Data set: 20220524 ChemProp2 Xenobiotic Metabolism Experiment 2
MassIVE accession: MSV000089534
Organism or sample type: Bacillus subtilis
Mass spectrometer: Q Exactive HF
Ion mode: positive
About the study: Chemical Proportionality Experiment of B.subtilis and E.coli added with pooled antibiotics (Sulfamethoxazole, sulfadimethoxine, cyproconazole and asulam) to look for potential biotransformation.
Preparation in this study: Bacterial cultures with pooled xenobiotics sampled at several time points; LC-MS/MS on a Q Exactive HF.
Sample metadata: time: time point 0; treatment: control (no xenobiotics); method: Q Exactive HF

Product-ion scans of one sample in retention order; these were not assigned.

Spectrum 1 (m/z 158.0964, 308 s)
below 5%	95.0495	102.0916	112.0753	148.0186
5-30%	72.0813	78.9977	106.9922	113.0598
above 30% of base peak	97.0079	125.0026	158.0963

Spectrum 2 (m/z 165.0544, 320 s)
below 5%	79.0547	81.0703	95.0493	105.0337	107.0130	107.0492	107.0609	109.0649	109.1013	125.0595	135.0437	137.0589	148.0867
5-30%	122.0363	150.0310
above 30% of base peak	165.0544

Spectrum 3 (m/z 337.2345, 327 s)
below 5%	167.8005	170.9159
5-30%	220.7755	220.8016
above 30% of base peak	337.2343

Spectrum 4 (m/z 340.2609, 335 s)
below 5%	155.0470
5-30%	57.0705
above 30% of base peak	74.0969	98.9845

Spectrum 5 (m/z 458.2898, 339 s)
below 5%	303.3440	311.6739
5-30%	57.0705	133.0650	219.1183
above 30% of base peak	74.0969

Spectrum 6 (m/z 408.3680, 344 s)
below 5%	303.3262	307.9087
5-30%	57.0706
above 30% of base peak	74.0970

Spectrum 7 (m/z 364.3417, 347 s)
below 5%	89.9035	95.1214
5-30%	57.0704	218.8666	218.8942
above 30% of base peak	74.0969

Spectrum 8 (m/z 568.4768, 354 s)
below 5%	57.0609	77.9758	78.0899	132.0361	471.7251
5-30%	57.0704	224.8769	568.4693
above 30% of base peak	74.0970

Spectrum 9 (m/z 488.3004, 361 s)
below 5%	70.8905	90.9766	135.0802	158.9631	318.7399	337.1356
5-30%	57.0705	80.9482	119.0856	303.3212
above 30% of base peak	74.0970

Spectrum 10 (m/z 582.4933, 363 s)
below 5%	196.1595	303.3279	344.9492
5-30%	57.0706	218.0765
above 30% of base peak	74.0970

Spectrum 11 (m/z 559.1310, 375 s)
below 5%	90.0463	121.0978	226.9506	270.3383	435.0130	492.9601
5-30%	82.9452	90.9768	303.3380
above 30% of base peak	217.9665	559.1306

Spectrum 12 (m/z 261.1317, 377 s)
below 5%	107.0495	178.9204	250.0844
5-30%	70.0656	135.0027	136.0751
above 30% of base peak	261.1304

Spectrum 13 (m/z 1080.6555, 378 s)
below 5%	176.0678	285.8474	387.2388	446.8802	485.2366
5-30%	286.1144	289.1488	303.3320	304.1223	365.2497	369.1394	453.2434	476.2808	498.2589	698.4772	711.4027	738.4708	1062.6450
above 30% of base peak	1080.6525

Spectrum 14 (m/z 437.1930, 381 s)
5-30%	74.0969	96.9220	123.1153	184.8884
above 30% of base peak	218.0291	437.1929

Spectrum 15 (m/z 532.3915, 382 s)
5-30%	57.0705	303.3274	532.3861
above 30% of base peak	74.0969	218.0012

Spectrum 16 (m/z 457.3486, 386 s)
5-30%	57.0705	74.0968	184.8893	224.8850	289.0975	353.8326
above 30% of base peak	345.1603	401.2226	457.3498

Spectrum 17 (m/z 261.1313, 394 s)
below 5%	52.9861	70.0654	135.0023	242.0412
5-30%	136.0758
above 30% of base peak	261.1305

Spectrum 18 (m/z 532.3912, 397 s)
5-30%	57.0706	134.0049	148.1821	166.0594	185.2040	190.9596	303.3151	383.9843	532.3870
above 30% of base peak	74.0969	218.1114

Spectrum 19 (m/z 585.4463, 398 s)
below 5%	82.0488	489.7119
5-30%	65.0482	89.0603	303.3325
above 30% of base peak	217.7475	585.4484

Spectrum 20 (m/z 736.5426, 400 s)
below 5%	56.0880	89.9054	213.0954	267.2704	373.3717	649.6852
5-30%	57.0704	303.3411	383.1394	439.2003	495.2637	551.3239	607.3874
above 30% of base peak	74.0969

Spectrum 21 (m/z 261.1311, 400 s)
below 5%	75.9593	164.7923	175.9012
5-30%	70.0655	135.0028	136.0759
above 30% of base peak	261.1303

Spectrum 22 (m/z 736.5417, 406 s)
below 5%	90.9760	100.0624	110.0539	135.0035	303.3159	303.3487	383.1402	661.5621
5-30%	57.0705	439.2005	495.2647	551.3250
above 30% of base peak	74.0970

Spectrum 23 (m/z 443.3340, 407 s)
below 5%	136.9700	146.8276
5-30%	218.7808	218.8087	303.3258
above 30% of base peak	443.3341

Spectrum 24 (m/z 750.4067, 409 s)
below 5%	57.0706	80.9485	90.9769	147.1171	149.0181	226.9506	303.3145	331.1456	333.0661	466.7658	471.1491	487.1783	653.3193
5-30%	216.9219	693.3468	750.4062
above 30% of base peak	709.3796

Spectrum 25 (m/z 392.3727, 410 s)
below 5%	76.8770	329.6539
5-30%	57.0704	80.9483	129.9883	218.1256	299.0350	303.3208
above 30% of base peak	74.0970	218.0992

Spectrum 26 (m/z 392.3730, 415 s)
below 5%	103.0131	205.0650	290.2198
5-30%	57.0706	80.9483	129.9879	218.0954	218.1228	302.0403	303.3119	303.3464
above 30% of base peak	74.0969

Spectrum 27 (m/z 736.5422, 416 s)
below 5%	89.9080	199.1580	327.0773	457.4401	607.3928
5-30%	57.0706	383.1402	439.2020	495.2623	551.3246
above 30% of base peak	74.0969

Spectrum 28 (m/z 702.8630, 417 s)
5-30%	222.0668	231.0061	303.3066	303.3423
above 30% of base peak	90.9770	158.9640	226.9511

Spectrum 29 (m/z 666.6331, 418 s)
below 5%	85.1016	93.0273	158.9644	177.1269	226.9509	242.2402	311.3354	448.2729	503.2262
5-30%	57.0704	74.0971	90.9768	224.8855	224.9087	309.3267	327.3354	666.6387
above 30% of base peak	310.3105	311.2939

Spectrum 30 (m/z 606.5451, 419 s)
below 5%	69.0565	88.9179	91.0874	129.9875	143.0998	179.1044	245.1607	436.4774
5-30%	57.0705	80.9480	90.9770	216.9212	224.8933	224.9128
above 30% of base peak	74.0969

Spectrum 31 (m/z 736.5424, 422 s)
below 5%	305.9440	314.2229	324.1323	383.1382	421.0616	607.3859
5-30%	57.0706	222.1497	327.0774	439.2033	495.2654	551.3287
above 30% of base peak	74.0970

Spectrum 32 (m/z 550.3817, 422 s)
below 5%	298.3463	303.3204
5-30%	57.0706
above 30% of base peak	74.0970

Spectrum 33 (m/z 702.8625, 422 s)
5-30%	72.0032	74.0971	77.9668	82.0717	89.0604	168.1931	208.7899	224.8961	270.8573	274.0439	303.3257	441.6505	645.0269
above 30% of base peak	90.9770	158.9637	226.9515

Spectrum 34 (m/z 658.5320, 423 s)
below 5%	91.8999	118.9809	137.0328	230.9597	303.0453	588.0474
5-30%	57.0705	89.0601	361.1922	417.2535	529.3815	585.4409
above 30% of base peak	74.0970	473.3172

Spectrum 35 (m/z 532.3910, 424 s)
below 5%	73.0290	77.8702	120.0337	135.0028	247.0616	296.0688
5-30%	57.0705	532.3889
above 30% of base peak	74.0970

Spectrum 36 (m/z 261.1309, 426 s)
below 5%	196.1776
5-30%	135.0028	217.9928
above 30% of base peak	218.0195	261.1304

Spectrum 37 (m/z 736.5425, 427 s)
below 5%	124.1387	135.0021	303.3302	327.0793	607.3901	724.4391
5-30%	57.0705	383.1404	439.2022	495.2640	551.3274
above 30% of base peak	74.0969

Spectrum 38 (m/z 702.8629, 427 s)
below 5%	52.0415	55.9235	249.8337	265.8319
5-30%	74.0967	303.3262
above 30% of base peak	90.9769	158.9637	226.9511

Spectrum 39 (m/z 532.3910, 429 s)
below 5%	172.9960	238.1602	303.3327	305.0135	332.7780	482.2492
5-30%	57.0705	532.3893
above 30% of base peak	74.0969

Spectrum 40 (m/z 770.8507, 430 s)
below 5%	303.3536
5-30%	74.0970	104.1072	105.1109	130.8685	261.9202	303.3169	362.9254	389.3489
above 30% of base peak	90.9770	158.9637	217.8228	226.9513

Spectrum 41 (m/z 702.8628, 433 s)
below 5%	63.0424	123.1045	220.7482	280.7990	303.3044	362.9238	426.3411	621.7000
5-30%	303.3389
above 30% of base peak	90.9770	158.9637	226.9511

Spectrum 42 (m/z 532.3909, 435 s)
below 5%	114.0883
5-30%	57.0705	303.3265	532.3862
above 30% of base peak	74.0969

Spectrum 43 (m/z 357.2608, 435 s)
below 5%	287.0078
5-30%	91.0577	217.7496	303.3260
above 30% of base peak	357.2607

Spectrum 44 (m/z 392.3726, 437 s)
below 5%	51.9860	68.9058
5-30%	57.0705	62.9820	80.9482	95.1264	112.0374	129.9871	224.8947	225.0978
above 30% of base peak	74.0969

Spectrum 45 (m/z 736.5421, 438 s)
below 5%	303.3176	383.1389	607.3833
5-30%	57.0705	439.2024	495.2643	551.3276
above 30% of base peak	74.0969

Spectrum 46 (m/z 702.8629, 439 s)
below 5%	50.0697	129.9611	303.3170
5-30%	218.9767	362.9236
above 30% of base peak	90.9771	158.9639	226.9511

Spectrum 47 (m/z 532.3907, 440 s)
below 5%	135.0034	259.8225
5-30%	57.0707	221.1174	221.1435	532.3886
above 30% of base peak	74.0970

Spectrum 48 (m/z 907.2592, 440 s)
5-30%	73.0473	90.9770	149.0438	159.1776	221.0816	224.9080	225.0428	226.0432	240.0940	285.0103	286.0093	300.0606	342.9944	344.9743	355.0677	356.0680	360.0275	362.9284	430.0818	683.3113	759.9874
above 30% of base peak	91.0578	158.9637	167.0549	226.9515	239.0944	299.0615	359.0273

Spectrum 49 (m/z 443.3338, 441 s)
below 5%	51.9000	165.1820	303.3220
above 30% of base peak	443.3343

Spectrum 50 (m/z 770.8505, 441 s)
below 5%	136.8699	252.8920	437.2232	457.6596
5-30%	104.1072	105.1101	132.1013	303.3370	362.9240
above 30% of base peak	90.9772	158.9641	226.9514

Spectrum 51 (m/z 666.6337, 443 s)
below 5%	50.9256	71.0860	311.3282	372.9904
5-30%	57.0705	74.0968	90.9768	158.9639	224.8978	226.9515	309.3251	327.3365	666.6295
above 30% of base peak	310.3102	311.2939
